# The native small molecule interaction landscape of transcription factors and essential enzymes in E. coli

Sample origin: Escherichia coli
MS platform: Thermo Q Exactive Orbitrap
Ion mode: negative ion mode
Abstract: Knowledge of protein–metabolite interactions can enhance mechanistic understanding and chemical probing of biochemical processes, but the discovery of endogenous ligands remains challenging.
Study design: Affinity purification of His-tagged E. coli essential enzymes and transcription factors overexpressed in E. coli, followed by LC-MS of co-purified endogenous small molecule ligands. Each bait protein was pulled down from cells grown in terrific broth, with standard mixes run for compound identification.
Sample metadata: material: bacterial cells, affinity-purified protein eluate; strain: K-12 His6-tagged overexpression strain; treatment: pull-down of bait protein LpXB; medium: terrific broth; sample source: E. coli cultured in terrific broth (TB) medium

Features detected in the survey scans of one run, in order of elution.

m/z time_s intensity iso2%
200.894 150 2.2e4 -
197.902 150 1.5e4 -
176.894 150 1.4e4 -
193.923 152 1.5e4 -
119.049 154 1.2e4 -
281.139 156 1.1e4 -
144.029 156 1.1e4 -
118.050 157 2.9e4 -
239.201 157 1.2e4 -
564.789 157 1.1e4 -
186.157 157 1.1e4 -
237.149 157 1.0e4 -
311.974 158 3.9e4 -
281.160 158 1.5e4 -
355.340 158 1.4e4 -
149.096 158 1.3e4 -
112.003 158 9.6e3 -
386.845 159 1.7e4 -
142.899 159 1.2e4 -
138.909 162 1.3e4 -
153.966 162 1.1e4 -
116.024 162 1.1e4 -
114.055 163 3.0e4 -
125.899 165 2.2e4 -
309.170 165 1.3e4 -
313.931 165 1.3e4 -
150.063 166 1.5e4 -
168.910 166 1.2e4 -
209.154 167 1.2e4 -
196.097 167 1.0e4 -
215.009 168 1.7e4 -
298.247 170 1.4e4 -
286.002 171 1.9e4 -
212.092 171 1.2e4 -
141.029 172 1.6e4 -
125.899 174 2.8e4 -
221.118 175 1.3e4 -
167.107 176 1.6e4 -
121.069 176 1.3e4 -
160.068 176 1.1e4 -
